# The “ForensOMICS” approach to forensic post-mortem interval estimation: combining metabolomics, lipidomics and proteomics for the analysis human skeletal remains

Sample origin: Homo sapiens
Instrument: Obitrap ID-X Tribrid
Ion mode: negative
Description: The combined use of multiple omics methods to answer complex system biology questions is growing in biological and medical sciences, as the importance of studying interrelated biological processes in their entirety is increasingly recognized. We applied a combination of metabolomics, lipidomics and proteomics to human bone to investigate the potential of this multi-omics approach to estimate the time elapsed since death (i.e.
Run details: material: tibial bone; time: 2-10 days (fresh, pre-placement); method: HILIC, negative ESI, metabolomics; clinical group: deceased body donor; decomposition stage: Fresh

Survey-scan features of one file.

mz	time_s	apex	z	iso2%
939.748	571	1.1e5	1	-
1025.764	571	9.9e4	1	-
576.861	571	6.6e4	-	-
1008.714	571	5.2e4	1	85
1154.711	571	4.8e4	1	-
630.557	571	4.7e4	1	-
727.619	571	4.0e4	-	-
749.629	571	6.6e4	1	-
910.656	571	6.2e4	-	-
832.643	571	4.0e4	-	-
572.849	571	3.6e4	-	-
684.612	572	1.9e5	1	13
692.617	572	1.7e5	1	-
1027.777	573	6.3e4	-	-
708.612	573	5.8e4	-	-
627.558	573	4.7e4	1	-
798.592	573	4.5e4	-	-
983.754	573	1.2e5	1	52
695.592	573	9.7e4	1	-
746.590	573	5.5e4	-	-
504.863	573	5.0e4	-	-
650.866	573	4.2e4	-	-
847.686	574	1.0e5	1	-
1021.787	574	7.0e4	1	-
510.879	574	4.0e4	-	-
953.695	575	4.1e4	1	-
636.591	575	3.8e4	-	-
1012.768	575	3.7e4	-	-
1004.780	575	1.1e5	-	-
481.329	575	8.2e4	1	-
368.888	575	7.8e4	-	-
1029.791	575	3.6e4	-	-
642.557	576	2.0e5	1	34
704.618	576	9.3e4	1	-
714.623	576	6.3e4	1	-
682.596	576	8.1e4	1	-
1063.758	576	4.4e4	-	-
530.368	578	7.2e4	-	-
720.571	578	7.2e4	1	-
984.741	578	4.4e4	-	-
1063.649	578	1.7e5	1	17
917.646	578	1.6e5	1	-
1057.632	578	1.3e5	1	18
973.665	578	9.4e4	1	23
1048.768	578	8.5e4	-	-
839.659	578	7.1e4	-	-
1125.618	578	6.3e4	1	-
876.677	579	8.6e4	-	-
997.778	579	7.5e4	-	-
911.654	579	5.1e4	1	-
1020.779	579	3.8e4	-	-
943.649	579	3.7e4	1	-
1193.605	579	3.6e4	1	-
872.679	579	5.0e4	1	-
730.524	579	4.8e4	1	-
852.608	579	4.4e4	-	-
803.591	579	3.7e4	-	-
1047.765	580	1.4e5	-	-
819.669	580	8.1e4	1	-
985.633	580	7.8e4	1	50
1131.636	580	5.6e4	1	-
840.661	580	4.6e4	-	-
747.594	580	4.0e4	-	-
1049.776	581	4.4e4	1	-
713.413	582	7.9e4	-	-
972.660	582	6.0e4	-	-
971.757	582	4.8e4	-	-
674.607	582	3.7e4	1	-
771.636	582	1.1e5	1	-
717.564	582	4.6e4	-	-
728.639	584	6.7e4	-	-
576.861	584	6.5e4	-	-
1017.749	584	5.5e4	-	-
843.646	584	5.4e4	-	-
648.591	584	5.1e4	-	-
992.742	585	1.0e5	-	-
588.895	585	4.1e4	-	-
917.705	585	4.9e4	1	-
711.557	586	4.9e4	-	-
1019.772	586	4.3e4	-	-
945.737	586	3.7e4	-	-
853.672	586	7.7e4	1	-
582.878	586	7.7e4	-	-
681.506	586	6.9e4	-	-
368.245	586	6.5e4	-	-
744.626	586	6.2e4	1	-
436.875	586	5.8e4	-	-
644.849	586	5.0e4	-	-
877.552	586	4.6e4	-	-
883.720	587	4.7e4	1	-
510.879	587	3.6e4	-	-
927.734	588	7.3e4	-	-
911.744	588	6.9e4	-	-
899.710	588	5.8e4	1	-
650.865	588	3.8e4	-	-
869.661	588	1.4e5	1	53
520.908	588	7.9e4	-	-
924.672	589	1.2e5	1	-
846.656	589	1.1e5	1	46
1077.775	589	6.8e4	-	-
724.644	589	6.6e4	1	-
760.524	589	5.0e4	-	-
992.659	589	3.6e4	1	-
991.739	589	1.5e5	-	-
654.602	589	6.6e4	-	-
875.709	589	5.2e4	-	-
1103.792	589	4.2e4	-	-
690.602	590	7.3e4	1	-
624.592	590	4.3e4	1	-
1018.753	590	4.6e4	-	-
646.610	591	1.3e5	1	20
828.591	591	1.2e5	1	-
786.626	591	1.1e5	1	-
750.576	591	7.3e4	1	-
981.737	591	6.2e4	-	-
705.595	591	5.0e4	1	-
697.797	591	5.0e4	-	-
687.496	591	4.4e4	-	-
736.643	591	4.0e4	1	-
822.574	592	9.8e4	1	-
698.627	592	9.0e4	1	-
940.794	592	6.5e4	-	-
758.594	592	5.8e4	-	-
726.538	592	5.5e4	1	107
804.600	592	4.6e4	-	-
777.658	592	4.2e4	-	-
693.563	592	3.9e4	-	-
744.582	592	3.7e4	-	-
640.579	592	8.0e4	1	-
878.555	592	3.8e4	-	-
661.766	593	4.3e4	-	-
664.587	593	3.9e4	-	-
724.559	593	3.6e4	-	-
705.612	594	1.5e5	1	-
728.639	594	1.4e5	1	19
620.595	594	1.1e5	1	-
796.558	594	5.8e4	-	-
732.579	594	4.2e4	-	-
832.664	594	4.0e4	-	-
983.767	595	1.8e5	1	-
802.584	595	7.1e4	-	-
931.613	595	5.2e4	-	-
1028.780	595	4.0e4	-	-
914.780	595	3.9e4	1	-
965.768	595	3.7e4	-	-
1046.700	595	3.6e4	-	-
991.781	596	4.5e4	-	-
1078.779	596	4.9e4	-	-
941.694	596	3.9e4	-	-
992.785	597	4.2e4	-	-
1045.699	598	5.3e4	-	-
696.604	601	6.7e4	-	-
982.741	602	5.8e4	-	-
1087.797	602	5.7e4	1	-
985.767	602	1.2e5	1	-
1061.780	602	5.4e4	1	-
893.705	603	4.6e4	-	-
359.261	603	6.5e4	-	-
768.669	603	5.7e4	1	-
684.603	604	8.4e4	-	-
1023.807	604	4.3e4	-	-
997.789	604	4.0e4	-	-
738.659	605	1.2e5	1	17
889.713	605	3.7e4	1	-
915.726	606	6.5e4	-	-
658.589	606	8.3e4	1	35
685.608	606	4.3e4	-	-
504.863	607	4.4e4	-	-
702.615	608	5.9e4	1	46
916.729	608	4.9e4	-	-
981.790	608	1.1e5	1	-
941.738	609	6.7e4	-	-
710.628	610	2.0e5	1	-
945.736	610	1.1e5	1	-
794.595	610	9.5e4	-	-
1007.808	610	7.7e4	1	-
742.654	610	7.1e4	1	-
700.600	610	5.6e4	1	-
644.849	610	3.9e4	-	-
572.849	610	3.9e4	-	-
968.743	611	5.7e4	-	-
719.629	611	4.8e4	1	-
368.888	611	8.3e4	-	-
374.905	611	6.0e4	-	-
442.892	611	5.9e4	-	-
634.611	611	3.8e4	-	-
887.719	612	1.6e5	1	-
803.598	612	7.0e4	1	-
995.766	613	4.0e4	1	-
927.743	614	4.1e4	1	-
942.742	614	3.7e4	1	-
954.764	615	1.8e5	1	-
871.677	615	8.4e4	1	-
1063.834	615	3.7e4	-	-
964.786	616	1.9e5	-	-
882.707	616	1.4e5	1	-
1037.819	616	1.3e5	1	34
912.755	617	3.6e4	1	-
755.460	618	1.8e5	1	38
766.577	618	1.5e5	1	-
